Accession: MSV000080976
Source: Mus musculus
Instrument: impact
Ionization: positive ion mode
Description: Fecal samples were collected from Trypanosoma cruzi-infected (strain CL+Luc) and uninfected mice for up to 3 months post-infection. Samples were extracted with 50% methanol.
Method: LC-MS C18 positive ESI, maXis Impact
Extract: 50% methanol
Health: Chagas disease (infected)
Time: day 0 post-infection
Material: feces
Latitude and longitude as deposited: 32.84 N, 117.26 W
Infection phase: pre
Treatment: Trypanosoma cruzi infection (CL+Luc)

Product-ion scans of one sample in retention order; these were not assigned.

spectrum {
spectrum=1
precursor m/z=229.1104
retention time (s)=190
peak_mz | int
--- | ---
84.0865 | 7
91.0595 | 6
105.0744 | 5
115.0586 | 10
128.0553 | 6
130.0668 | 6
142.0714 | 6
143.0771 | 6
144.0837 | 6
146.0639 | 28
157.0906 | 6
158.0992 | 13
168.0822 | 6
183.0958 | 100
184.0079 | 4
184.1005 | 10
202.0225 | 8
220.0325 | 14
}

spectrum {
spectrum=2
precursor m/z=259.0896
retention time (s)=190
peak_mz | int
--- | ---
103.0594 | 6
116.0741 | 6
120.0847 | 34
128.0527 | 7
131.0633 | 6
133.0802 | 6
146.0648 | 11
158.0745 | 10
170.0744 | 29
188.0849 | 100
189.0875 | 11
214.0636 | 83
215.0627 | 14
216.0776 | 10
232.0744 | 88
233.0781 | 9
239.1853 | 6
259.0861 | 93
}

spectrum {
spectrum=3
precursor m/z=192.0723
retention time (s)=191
peak_mz | int
--- | ---
91.0591 | 3
118.0693 | 7
128.0534 | 58
129.0539 | 5
132.0483 | 11
146.0638 | 100
147.0670 | 7
}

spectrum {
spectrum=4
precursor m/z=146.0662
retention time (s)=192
peak_mz | int
--- | ---
91.0588 | 15
95.0538 | 4
101.0440 | 4
105.0490 | 11
117.0614 | 11
118.0686 | 6
128.0534 | 100
129.0526 | 29
130.0481 | 5
130.0642 | 4
146.0635 | 38
}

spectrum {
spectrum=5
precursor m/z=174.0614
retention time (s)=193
peak_mz | int
--- | ---
91.0576 | 13
103.0583 | 4
104.0540 | 17
105.0503 | 4
117.0593 | 4
118.0676 | 7
128.0537 | 100
129.0519 | 11
130.0439 | 8
132.0473 | 35
146.0635 | 92
147.0680 | 5
150.0141 | 4
}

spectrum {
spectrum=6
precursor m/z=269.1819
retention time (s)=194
peak_mz | int
--- | ---
93.0739 | 32
95.0895 | 39
105.0741 | 69
107.0889 | 56
119.0895 | 70
121.1046 | 46
131.0881 | 38
133.1051 | 100
135.0841 | 50
145.1054 | 36
147.1194 | 59
149.0995 | 35
163.1522 | 29
173.1349 | 38
179.1095 | 68
209.1098 | 32
223.1272 | 30
233.1555 | 30
}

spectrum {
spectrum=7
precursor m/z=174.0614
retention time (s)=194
peak_mz | int
--- | ---
91.0593 | 11
104.0561 | 8
117.0654 | 12
118.0670 | 8
122.0239 | 5
128.0534 | 100
129.0557 | 14
130.0671 | 6
132.0480 | 33
146.0634 | 68
147.0654 | 10
}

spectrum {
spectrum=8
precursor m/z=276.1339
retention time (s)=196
peak_mz | int
--- | ---
79.0583 | 12
84.0866 | 17
91.0583 | 16
93.0737 | 23
103.0583 | 20
105.0743 | 10
107.0548 | 18
110.0759 | 11
117.0750 | 12
120.0845 | 100
121.0685 | 21
135.0840 | 63
156.0851 | 12
163.0785 | 38
181.0901 | 12
184.0774 | 12
210.1113 | 15
234.9535 | 17
}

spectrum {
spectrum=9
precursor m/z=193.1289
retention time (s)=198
peak_mz | int
--- | ---
79.0601 | 4
91.0590 | 22
105.0483 | 3
105.0740 | 31
118.0699 | 6
119.0892 | 3
128.0532 | 47
129.0549 | 10
131.0892 | 5
132.0490 | 16
133.1053 | 54
134.1099 | 4
146.0639 | 100
147.0666 | 12
147.1199 | 4
191.1579 | 15
}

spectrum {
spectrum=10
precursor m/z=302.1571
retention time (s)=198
peak_mz | int
--- | ---
70.0706 | 4
84.0860 | 5
86.1014 | 3
114.0602 | 9
116.0743 | 5
125.0749 | 4
130.0694 | 15
132.0845 | 37
133.0888 | 4
142.0693 | 9
144.0852 | 10
159.0955 | 100
160.0985 | 13
170.0633 | 18
171.0777 | 3
214.1027 | 3
231.1230 | 17
285.1260 | 4
}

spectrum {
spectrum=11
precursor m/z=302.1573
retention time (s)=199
peak_mz | int
--- | ---
84.0857 | 5
110.0751 | 3
114.0590 | 8
115.0598 | 3
116.0742 | 8
117.0618 | 3
130.0683 | 11
132.0848 | 34
142.0684 | 7
144.0838 | 9
159.0954 | 100
160.0804 | 4
160.0976 | 8
170.0638 | 16
231.1232 | 9
}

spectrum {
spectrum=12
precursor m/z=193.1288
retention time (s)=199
peak_mz | int
--- | ---
91.0594 | 17
104.0544 | 4
105.0743 | 17
107.0544 | 6
110.0751 | 4
118.0696 | 9
128.0537 | 58
129.0549 | 8
131.0880 | 5
132.0486 | 26
133.0515 | 5
133.1052 | 23
135.0491 | 4
146.0639 | 100
147.0676 | 19
149.1096 | 4
150.0957 | 3
191.1585 | 18
}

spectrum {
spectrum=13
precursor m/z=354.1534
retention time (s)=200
peak_mz | int
--- | ---
84.0857 | 17
110.0758 | 14
122.0642 | 13
130.0691 | 60
134.0640 | 23
150.0587 | 100
152.0746 | 70
158.0883 | 14
163.0895 | 31
207.0782 | 19
225.0894 | 30
249.1064 | 29
263.1197 | 13
267.1141 | 12
275.1187 | 31
280.1194 | 14
281.1302 | 25
293.1294 | 14
}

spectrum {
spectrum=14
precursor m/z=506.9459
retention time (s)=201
peak_mz | int
--- | ---
86.1020 | 24
134.0638 | 27
136.0796 | 33
151.0898 | 24
167.0850 | 27
177.1049 | 45
179.0840 | 24
180.0692 | 29
195.0799 | 49
221.0952 | 56
224.1066 | 23
245.1523 | 29
257.1183 | 27
267.1002 | 29
289.1421 | 100
317.1371 | 33
342.1691 | 51
374.1953 | 64
}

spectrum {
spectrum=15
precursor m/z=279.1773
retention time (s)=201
peak_mz | int
--- | ---
69.0760 | 7
86.1012 | 60
87.1032 | 6
107.0539 | 6
120.0847 | 100
129.1063 | 8
136.0827 | 10
163.0796 | 8
165.0750 | 7
166.0887 | 9
167.1085 | 6
174.1024 | 6
188.0747 | 6
191.0726 | 15
192.0961 | 7
205.0859 | 12
262.1473 | 8
277.1928 | 6
}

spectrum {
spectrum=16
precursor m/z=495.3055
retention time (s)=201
peak_mz | int
--- | ---
84.0855 | 3
100.0799 | 3
112.1152 | 6
129.1435 | 4
155.1215 | 10
225.0941 | 5
229.2055 | 3
253.0911 | 3
271.0999 | 2
350.1772 | 5
421.2152 | 10
452.2558 | 9
453.2585 | 4
466.2720 | 25
467.2763 | 9
478.2711 | 11
479.2764 | 5
495.2985 | 100
}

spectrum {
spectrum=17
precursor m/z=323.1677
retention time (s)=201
peak_mz | int
--- | ---
96.0859 | 12
120.0845 | 8
124.0796 | 100
125.0820 | 6
129.1071 | 5
132.0856 | 4
136.0796 | 20
137.0625 | 7
138.0958 | 4
145.1060 | 7
164.0734 | 9
165.0601 | 4
177.0667 | 5
181.1012 | 4
182.0834 | 6
246.1141 | 6
260.1305 | 7
269.1950 | 5
}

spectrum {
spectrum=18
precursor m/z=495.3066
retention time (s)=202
peak_mz | int
--- | ---
100.0795 | 17
112.1163 | 33
129.1431 | 14
155.1214 | 44
225.0942 | 28
229.2049 | 12
253.0890 | 15
271.1004 | 10
324.1616 | 9
350.1756 | 18
421.2140 | 38
422.2189 | 12
452.2549 | 34
453.2615 | 8
466.2713 | 100
467.2744 | 38
478.2706 | 42
479.2748 | 14
}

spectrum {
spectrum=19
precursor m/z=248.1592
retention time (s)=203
peak_mz | int
--- | ---
84.0853 | 16
91.0586 | 15
103.0583 | 9
107.0533 | 19
112.1162 | 28
113.0754 | 19
120.0611 | 13
155.1210 | 72
182.0764 | 12
197.0994 | 9
205.0227 | 17
207.0823 | 9
209.0444 | 8
210.0701 | 14
223.0300 | 28
225.0934 | 100
226.0970 | 20
241.0400 | 11
}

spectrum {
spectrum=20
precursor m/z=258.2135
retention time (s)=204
peak_mz | int
--- | ---
70.0702 | 3
81.0749 | 5
95.0896 | 3
222.1880 | 39
223.1896 | 4
240.1986 | 100
241.2017 | 11
}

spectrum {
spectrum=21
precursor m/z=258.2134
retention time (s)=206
peak_mz | int
--- | ---
70.0703 | 4
81.0754 | 4
95.0909 | 6
119.0891 | 3
121.1040 | 3
147.1208 | 3
222.1863 | 36
223.1912 | 4
238.1823 | 4
240.1989 | 100
241.2011 | 14
}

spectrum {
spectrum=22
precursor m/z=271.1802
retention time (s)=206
peak_mz | int
--- | ---
84.0851 | 27
93.0736 | 9
107.0532 | 100
112.1164 | 46
113.0744 | 13
121.0705 | 9
129.1385 | 9
135.0487 | 26
148.0559 | 12
150.0707 | 67
155.1211 | 61
162.0600 | 13
163.0799 | 22
165.0939 | 20
191.0734 | 40
201.1132 | 17
206.1227 | 13
269.1408 | 10
}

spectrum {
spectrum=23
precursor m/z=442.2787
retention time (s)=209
peak_mz | int
--- | ---
72.0863 | 5
107.0533 | 11
149.0634 | 4
205.1368 | 18
206.1208 | 100
207.1240 | 14
220.1360 | 7
223.1467 | 5
276.2098 | 12
277.1942 | 15
278.1967 | 3
294.2202 | 11
425.2457 | 8
}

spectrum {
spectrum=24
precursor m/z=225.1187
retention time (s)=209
peak_mz | int
--- | ---
91.0593 | 20
105.0753 | 10
107.0531 | 9
109.1065 | 9
117.0576 | 15
119.0901 | 46
121.1051 | 10
133.1030 | 17
134.0655 | 8
135.0691 | 11
137.0992 | 18
144.0463 | 8
145.0525 | 18
162.0586 | 37
163.0619 | 100
164.0636 | 11
167.0740 | 13
174.9894 | 8
}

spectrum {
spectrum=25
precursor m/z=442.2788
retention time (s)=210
peak_mz | int
--- | ---
72.0864 | 5
107.0534 | 12
149.0635 | 5
205.1368 | 17
206.1209 | 100
207.1245 | 14
220.1366 | 6
223.1473 | 4
276.2099 | 11
277.1948 | 16
294.2208 | 11
357.1003 | 3
425.2468 | 7
}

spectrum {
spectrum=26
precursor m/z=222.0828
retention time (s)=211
peak_mz | int
--- | ---
107.0539 | 9
116.0528 | 8
134.0639 | 10
144.0485 | 18
148.0437 | 8
162.0589 | 100
163.0621 | 7
}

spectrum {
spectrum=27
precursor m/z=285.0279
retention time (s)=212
peak_mz | int
--- | ---
65.0459 | 4
92.0540 | 64
93.0574 | 3
108.0491 | 100
109.0516 | 5
110.0638 | 9
120.0589 | 6
130.0202 | 10
132.0167 | 4
156.0153 | 94
157.0185 | 6
}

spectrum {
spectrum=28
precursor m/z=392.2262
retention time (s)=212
peak_mz | int
--- | ---
86.0641 | 6
86.1016 | 14
88.0809 | 8
98.1012 | 53
99.1046 | 5
120.0844 | 11
123.1217 | 10
136.0793 | 4
142.1267 | 7
155.1222 | 17
166.0907 | 7
171.1524 | 31
172.1552 | 4
181.1372 | 6
199.1483 | 100
200.1503 | 9
227.1421 | 5
319.1767 | 13
}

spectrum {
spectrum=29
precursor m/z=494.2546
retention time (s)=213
peak_mz | int
--- | ---
86.1015 | 18
120.0855 | 18
128.0748 | 24
130.0679 | 39
134.0658 | 17
156.0801 | 16
159.0956 | 100
160.0998 | 23
177.1084 | 17
187.1476 | 31
195.0797 | 27
221.0948 | 33
257.1150 | 16
267.1002 | 21
289.1416 | 48
299.1255 | 19
342.1681 | 22
374.1980 | 34
}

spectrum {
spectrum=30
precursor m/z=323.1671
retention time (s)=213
peak_mz | int
--- | ---
96.0860 | 4
124.0796 | 29
136.0795 | 37
137.0827 | 3
164.0744 | 100
165.0778 | 8
182.0848 | 19
}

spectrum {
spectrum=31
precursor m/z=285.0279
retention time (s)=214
peak_mz | int
--- | ---
65.0446 | 4
80.0546 | 4
92.0542 | 78
93.0578 | 4
108.0486 | 99
109.0516 | 6
110.0647 | 10
120.0600 | 6
130.0208 | 13
132.0158 | 3
152.0200 | 6
156.0152 | 100
157.0193 | 4
}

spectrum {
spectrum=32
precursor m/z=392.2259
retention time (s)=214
peak_mz | int
--- | ---
86.0647 | 7
86.1014 | 26
88.0807 | 10
98.1010 | 77
99.1038 | 8
120.0853 | 17
123.1198 | 5
142.1265 | 7
154.1287 | 5
155.1221 | 17
166.0890 | 8
171.1532 | 41
183.1154 | 4
199.1475 | 100
200.1496 | 8
227.1408 | 4
319.1751 | 52
320.1787 | 6
}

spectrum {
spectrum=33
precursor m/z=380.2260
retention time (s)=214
peak_mz | int
--- | ---
86.1013 | 17
101.0751 | 7
120.0848 | 6
142.1262 | 15
143.1225 | 7
166.0898 | 3
187.1476 | 100
188.1504 | 8
215.1412 | 4
}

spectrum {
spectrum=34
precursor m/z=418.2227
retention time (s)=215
peak_mz | int
--- | ---
86.1013 | 8
130.0693 | 38
132.0849 | 38
132.1048 | 11
134.0630 | 8
142.0690 | 10
151.0898 | 10
159.0956 | 100
160.0988 | 17
170.0636 | 51
177.1064 | 14
180.0681 | 8
189.1269 | 8
195.0795 | 13
221.0950 | 17
257.1174 | 9
289.1426 | 17
342.1680 | 8
}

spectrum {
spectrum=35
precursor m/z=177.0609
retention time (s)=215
peak_mz | int
--- | ---
63.0295 | 6
78.0516 | 16
89.0429 | 100
90.0460 | 6
91.0599 | 6
97.9950 | 3
103.0589 | 7
105.0380 | 14
106.0461 | 19
117.0374 | 90
118.0429 | 8
134.0402 | 57
135.0441 | 4
145.0321 | 57
146.0349 | 4
149.0630 | 52
162.0331 | 4
177.0575 | 25
}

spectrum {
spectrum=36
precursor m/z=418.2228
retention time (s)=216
peak_mz | int
--- | ---
86.1021 | 10
130.0680 | 38
132.0844 | 41
132.1040 | 14
142.0704 | 10
151.0901 | 9
153.0695 | 8
159.0953 | 100
160.0991 | 14
170.0633 | 50
177.1052 | 11
180.0700 | 12
189.1267 | 10
195.0791 | 13
221.0965 | 14
257.1133 | 8
289.1424 | 14
342.1668 | 8
}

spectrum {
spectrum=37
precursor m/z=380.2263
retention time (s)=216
peak_mz | int
--- | ---
74.0660 | 5
86.1016 | 24
87.1037 | 3
101.0755 | 11
110.0753 | 3
120.0850 | 9
123.0852 | 4
142.1261 | 17
143.1209 | 8
145.0306 | 4
147.1201 | 4
166.0886 | 5
177.0601 | 4
187.1472 | 100
188.1511 | 9
223.1488 | 4
267.1368 | 3
}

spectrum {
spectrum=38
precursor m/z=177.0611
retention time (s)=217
peak_mz | int
--- | ---
78.0511 | 12
89.0208 | 3
89.0437 | 100
90.0461 | 6
91.0605 | 3
105.0388 | 13
106.0448 | 11
107.0476 | 4
117.0376 | 63
118.0414 | 5
133.0343 | 3
134.0394 | 29
145.0315 | 35
146.0370 | 4
149.0638 | 31
150.0708 | 5
174.9873 | 3
177.0579 | 10
}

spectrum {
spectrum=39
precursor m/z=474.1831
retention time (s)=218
peak_mz | int
--- | ---
86.1020 | 11
107.0535 | 20
120.0828 | 11
137.0634 | 24
187.1489 | 16
205.1361 | 12
206.1209 | 100
207.1231 | 16
236.1316 | 70
237.1370 | 12
243.1366 | 14
250.1452 | 22
277.1924 | 15
307.2067 | 12
455.2542 | 53
456.2628 | 15
472.1507 | 18
472.2813 | 71
}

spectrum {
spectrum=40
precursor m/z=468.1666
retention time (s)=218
peak_mz | int
--- | ---
86.1022 | 57
110.0771 | 22
129.1066 | 19
137.0638 | 19
147.0481 | 43
149.0622 | 19
156.0809 | 33
159.0959 | 23
162.0815 | 34
173.0964 | 23
177.0577 | 31
206.1211 | 100
236.1315 | 86
250.1494 | 27
294.2211 | 21
352.0748 | 19
455.2560 | 34
466.2401 | 31
}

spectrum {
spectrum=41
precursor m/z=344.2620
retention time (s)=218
peak_mz | int
--- | ---
72.0851 | 20
85.0336 | 64
86.1014 | 50
95.0898 | 63
109.1056 | 32
119.0883 | 12
137.1005 | 47
144.1051 | 26
147.0807 | 12
165.0939 | 48
182.0520 | 11
185.1686 | 48
193.0533 | 12
239.1304 | 100
245.1879 | 13
255.0688 | 24
267.1255 | 17
285.1353 | 19
}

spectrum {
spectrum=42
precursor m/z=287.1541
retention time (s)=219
peak_mz | int
--- | ---
84.0867 | 6
92.0540 | 30
105.0731 | 7
107.0903 | 6
108.0484 | 48
110.0664 | 4
120.0838 | 4
130.0191 | 4
130.0680 | 7
144.0832 | 5
156.0146 | 36
157.0190 | 4
158.0635 | 13
161.0986 | 4
213.1129 | 5
215.1280 | 100
216.1319 | 9
285.1637 | 6
}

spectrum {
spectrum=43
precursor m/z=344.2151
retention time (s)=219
peak_mz | int
--- | ---
72.0848 | 11
85.0330 | 87
86.1013 | 32
95.0904 | 80
109.1047 | 19
119.0888 | 16
135.0864 | 12
137.0997 | 46
144.1057 | 26
147.0846 | 19
165.0951 | 51
185.0844 | 16
185.1691 | 22
239.1304 | 100
240.1340 | 11
255.0660 | 18
267.1241 | 19
285.1382 | 12
}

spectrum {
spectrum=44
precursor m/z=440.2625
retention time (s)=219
peak_mz | int
--- | ---
72.0862 | 12
120.0848 | 11
132.0688 | 12
147.0480 | 100
201.0578 | 43
203.1214 | 12
204.1047 | 58
206.1205 | 71
207.1235 | 10
256.0632 | 27
275.1774 | 11
277.1921 | 22
292.2038 | 15
294.2202 | 32
323.0939 | 48
324.0975 | 13
422.1622 | 16
438.2529 | 10
}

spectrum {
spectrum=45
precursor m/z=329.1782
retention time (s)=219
peak_mz | int
--- | ---
86.1009 | 14
107.0548 | 9
123.0470 | 26
124.0786 | 15
125.0725 | 16
133.1073 | 11
145.1057 | 10
149.0628 | 74
151.0543 | 44
152.0745 | 100
161.0623 | 29
162.0640 | 10
169.0469 | 11
170.0849 | 38
181.0984 | 9
259.1174 | 28
282.1463 | 32
327.1785 | 11
}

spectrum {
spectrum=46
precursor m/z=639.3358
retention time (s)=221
peak_mz | int
--- | ---
116.0748 | 29
120.0849 | 24
218.1053 | 24
236.1159 | 31
263.1416 | 100
265.1575 | 23
279.1366 | 26
293.1520 | 30
295.1667 | 48
297.1460 | 14
313.1779 | 52
323.1630 | 33
331.1887 | 40
341.1722 | 34
349.1987 | 18
359.1829 | 22
440.2203 | 20
470.2291 | 19
}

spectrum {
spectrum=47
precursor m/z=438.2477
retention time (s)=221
peak_mz | int
--- | ---
119.0533 | 9
120.0837 | 8
147.0471 | 100
148.0503 | 11
201.0571 | 12
203.1199 | 11
204.1045 | 75
205.1078 | 10
206.1209 | 8
221.1330 | 9
275.1772 | 20
292.2044 | 47
294.2164 | 8
323.0949 | 15
363.2019 | 32
364.2007 | 11
435.2208 | 19
436.2253 | 16
}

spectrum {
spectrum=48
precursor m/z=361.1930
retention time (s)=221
peak_mz | int
--- | ---
120.0855 | 6
287.0438 | 4
289.1645 | 100
290.1673 | 12
}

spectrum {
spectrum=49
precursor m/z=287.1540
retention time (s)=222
peak_mz | int
--- | ---
92.0544 | 5
108.0490 | 6
156.0149 | 6
215.1281 | 100
216.1317 | 9
}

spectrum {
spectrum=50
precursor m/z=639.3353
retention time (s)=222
peak_mz | int
--- | ---
116.0742 | 31
120.0844 | 25
218.1055 | 24
236.1157 | 92
263.1415 | 100
264.1456 | 18
265.1565 | 27
279.1364 | 20
293.1523 | 22
295.1678 | 37
313.1781 | 46
323.1616 | 28
331.1880 | 33
341.1735 | 26
349.1985 | 53
359.1828 | 17
377.1931 | 37
470.2293 | 17
}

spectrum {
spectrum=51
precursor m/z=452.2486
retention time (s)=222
peak_mz | int
--- | ---
86.1011 | 12
100.0803 | 31
101.0814 | 3
110.0751 | 4
120.0840 | 6
146.0848 | 100
147.0884 | 7
156.0718 | 5
213.1628 | 6
239.1793 | 3
241.1563 | 5
259.1679 | 18
260.1712 | 3
347.1299 | 5
365.1404 | 7
377.1798 | 6
449.2036 | 6
}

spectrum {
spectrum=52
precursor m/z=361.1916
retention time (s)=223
peak_mz | int
--- | ---
120.0846 | 3
289.1640 | 100
290.1657 | 13
}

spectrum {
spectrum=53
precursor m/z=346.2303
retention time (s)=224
peak_mz | int
--- | ---
69.0751 | 3
81.0741 | 4
85.0333 | 84
86.0360 | 4
86.1015 | 4
95.0904 | 4
97.1057 | 13
111.1205 | 11
115.1165 | 3
120.0834 | 3
121.1046 | 5
139.1154 | 35
140.1188 | 4
144.1062 | 11
157.1264 | 11
241.1461 | 100
242.1502 | 13
344.2074 | 4
}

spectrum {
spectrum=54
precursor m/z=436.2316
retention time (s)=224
peak_mz | int
--- | ---
130.0900 | 17
145.0313 | 17
146.0399 | 14
147.0474 | 34
204.1040 | 15
263.0720 | 13
265.0876 | 25
291.0675 | 55
292.0701 | 14
292.2033 | 14
293.0823 | 13
323.0937 | 12
348.1256 | 100
349.1299 | 27
363.2003 | 26
419.1954 | 38
420.2006 | 18
436.2253 | 71
}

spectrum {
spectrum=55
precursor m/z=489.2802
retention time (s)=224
peak_mz | int
--- | ---
84.0845 | 6
86.1011 | 9
98.1003 | 13
110.0757 | 5
116.0745 | 29
120.0848 | 37
130.0896 | 5
145.0642 | 67
146.0656 | 6
155.1220 | 5
171.1533 | 18
199.1469 | 100
200.1496 | 12
227.1418 | 36
231.1384 | 7
263.1422 | 22
338.0791 | 7
345.1458 | 5
}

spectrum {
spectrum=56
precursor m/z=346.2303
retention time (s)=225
peak_mz | int
--- | ---
69.0779 | 4
84.0861 | 9
85.0332 | 92
93.0749 | 5
95.0909 | 8
97.1064 | 12
105.0754 | 6
109.1053 | 5
111.1212 | 10
131.0533 | 6
131.0870 | 5
137.1007 | 5
139.1162 | 50
144.1064 | 21
157.1269 | 11
241.1465 | 100
242.1502 | 16
273.0886 | 4
}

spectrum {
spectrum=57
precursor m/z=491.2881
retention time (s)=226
peak_mz | int
--- | ---
86.1011 | 15
98.1004 | 17
110.0749 | 8
116.0749 | 32
117.0769 | 6
120.0848 | 37
136.0815 | 11
145.0648 | 71
146.0668 | 6
147.1204 | 6
164.0759 | 6
171.1535 | 18
199.1469 | 100
200.1503 | 17
227.1411 | 23
263.1154 | 11
263.1432 | 25
489.2171 | 7
}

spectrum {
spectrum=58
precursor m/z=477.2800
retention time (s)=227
peak_mz | int
--- | ---
86.1010 | 6
116.0748 | 34
120.0848 | 43
121.0874 | 4
142.1264 | 4
187.1474 | 100
188.1506 | 12
215.1422 | 27
216.1457 | 4
263.1425 | 27
264.1449 | 6
354.2303 | 5
407.2285 | 3
}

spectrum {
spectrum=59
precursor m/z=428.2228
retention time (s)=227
peak_mz | int
--- | ---
84.0853 | 10
86.1008 | 15
110.0755 | 26
115.0434 | 10
120.0849 | 19
123.1204 | 15
159.0680 | 25
209.0945 | 7
216.1259 | 100
217.1338 | 28
232.0793 | 12
245.1305 | 24
255.1135 | 9
273.1254 | 25
388.1118 | 12
406.1214 | 17
425.2153 | 9
426.2203 | 10
}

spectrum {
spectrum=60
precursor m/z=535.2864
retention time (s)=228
peak_mz | int
--- | ---
86.0644 | 5
86.1017 | 13
112.0794 | 9
116.0748 | 49
120.0845 | 41
130.0904 | 12
132.0697 | 63
159.0806 | 4
225.1627 | 42
226.1646 | 5
243.1736 | 11
245.1524 | 100
246.1556 | 14
253.1581 | 25
263.1422 | 72
264.1449 | 14
273.1476 | 37
274.1495 | 6
}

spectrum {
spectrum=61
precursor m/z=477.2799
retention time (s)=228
peak_mz | int
--- | ---
86.1009 | 6
101.0751 | 3
116.0746 | 29
120.0847 | 37
121.0884 | 4
142.1267 | 4
187.1475 | 100
188.1505 | 11
215.1420 | 25
216.1460 | 3
263.1417 | 26
264.1458 | 5
}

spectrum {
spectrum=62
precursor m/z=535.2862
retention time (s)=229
peak_mz | int
--- | ---
86.0653 | 8
86.1019 | 15
112.0804 | 8
116.0748 | 48
120.0848 | 44
130.0908 | 11
132.0692 | 56
159.0800 | 6
225.1624 | 40
226.1648 | 5
243.1745 | 10
245.1521 | 100
246.1558 | 17
253.1580 | 24
263.1418 | 73
264.1444 | 11
273.1476 | 37
533.2615 | 6
}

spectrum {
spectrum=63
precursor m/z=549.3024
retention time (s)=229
peak_mz | int
--- | ---
86.1020 | 6
100.0805 | 13
116.0747 | 32
120.0850 | 25
146.0848 | 100
147.0877 | 8
166.0531 | 7
213.1632 | 5
239.1785 | 24
241.1571 | 5
259.1678 | 66
260.1709 | 11
263.1413 | 46
264.1452 | 9
267.1731 | 9
287.1629 | 35
288.1670 | 5
434.2307 | 6
}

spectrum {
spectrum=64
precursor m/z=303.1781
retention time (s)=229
peak_mz | int
--- | ---
84.0855 | 9
95.0903 | 9
107.0530 | 9
107.0891 | 9
121.1057 | 7
124.0791 | 16
129.0746 | 8
138.0937 | 9
145.1052 | 18
157.1054 | 8
159.1220 | 7
162.0595 | 7
163.1165 | 7
173.0970 | 8
180.1050 | 100
181.1083 | 9
191.1098 | 10
229.1124 | 6
}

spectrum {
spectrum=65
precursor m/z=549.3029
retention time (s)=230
peak_mz | int
--- | ---
86.1012 | 6
100.0801 | 15
116.0747 | 29
120.0847 | 24
144.1054 | 4
146.0849 | 100
147.0885 | 7
213.1637 | 4
239.1784 | 19
241.1577 | 5
259.1678 | 62
260.1712 | 11
263.1414 | 44
264.1443 | 6
267.1725 | 8
287.1624 | 34
288.1653 | 5
434.2303 | 5
}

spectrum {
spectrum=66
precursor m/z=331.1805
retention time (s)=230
peak_mz | int
--- | ---
259.1544 | 100
260.1590 | 11
}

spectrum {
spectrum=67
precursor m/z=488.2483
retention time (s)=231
peak_mz | int
--- | ---
86.1008 | 4
108.0485 | 6
120.0847 | 8
122.0641 | 12
126.0589 | 9
138.0587 | 18
145.0639 | 7
166.0529 | 100
166.0894 | 3
167.0561 | 10
170.1209 | 7
233.1313 | 3
295.1681 | 13
341.1718 | 3
}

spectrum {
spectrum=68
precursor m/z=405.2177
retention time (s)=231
peak_mz | int
--- | ---
120.0852 | 4
146.0641 | 4
202.0864 | 8
325.1530 | 3
333.1900 | 100
334.1923 | 18
335.1993 | 3
402.2653 | 19
403.2664 | 7
}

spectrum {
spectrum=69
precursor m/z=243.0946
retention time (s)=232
peak_mz | int
--- | ---
103.0583 | 4
118.0693 | 4
130.0686 | 11
145.0800 | 22
157.0681 | 5
170.0749 | 26
172.0902 | 100
173.0926 | 10
190.0996 | 3
198.0691 | 86
199.0721 | 8
200.0852 | 12
216.0793 | 59
217.0831 | 6
243.0907 | 58
}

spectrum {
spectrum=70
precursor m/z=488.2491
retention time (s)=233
peak_mz | int
--- | ---
108.0499 | 12
116.0747 | 11
120.0844 | 15
122.0654 | 16
126.0582 | 14
130.0896 | 7
138.0596 | 22
145.0648 | 19
145.1043 | 8
166.0536 | 100
167.0551 | 10
180.1061 | 8
181.1027 | 8
206.1214 | 9
233.1304 | 16
243.0901 | 56
244.0940 | 12
295.1695 | 12
}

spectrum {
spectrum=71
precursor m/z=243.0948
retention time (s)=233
peak_mz | int
--- | ---
103.0587 | 6
118.0699 | 4
130.0688 | 10
145.0790 | 22
157.0688 | 6
170.0747 | 29
172.0903 | 100
173.0928 | 9
190.0984 | 5
197.0853 | 4
198.0695 | 90
199.0712 | 7
200.0847 | 10
216.0797 | 63
217.0835 | 5
}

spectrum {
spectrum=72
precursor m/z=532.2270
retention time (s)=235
peak_mz | int
--- | ---
86.1022 | 18
112.0771 | 12
116.0747 | 61
120.0841 | 50
130.0895 | 42
132.0690 | 46
156.0797 | 16
159.0940 | 13
225.1613 | 54
243.1720 | 43
245.1513 | 100
253.1549 | 24
263.1407 | 82
264.1436 | 15
273.1459 | 34
529.1995 | 12
529.2642 | 11
530.1951 | 28
}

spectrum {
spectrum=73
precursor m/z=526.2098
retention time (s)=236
peak_mz | int
--- | ---
70.0721 | 10
86.1006 | 20
116.0736 | 10
120.0841 | 11
130.0902 | 11
180.1029 | 20
218.1060 | 100
219.1090 | 13
228.0904 | 14
245.1126 | 10
313.1788 | 11
331.1880 | 29
332.1917 | 11
352.0744 | 14
392.1075 | 10
523.2753 | 18
524.1824 | 11
524.2625 | 11
}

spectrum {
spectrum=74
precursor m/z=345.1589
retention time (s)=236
peak_mz | int
--- | ---
105.0730 | 5
107.0893 | 4
116.0735 | 6
121.0692 | 4
131.0931 | 4
137.1017 | 4
145.1040 | 5
147.1187 | 7
155.0895 | 5
161.1342 | 4
166.0904 | 8
179.1081 | 4
273.1328 | 100
274.1372 | 8
287.1479 | 11
299.1039 | 5
309.0897 | 15
327.0986 | 10
}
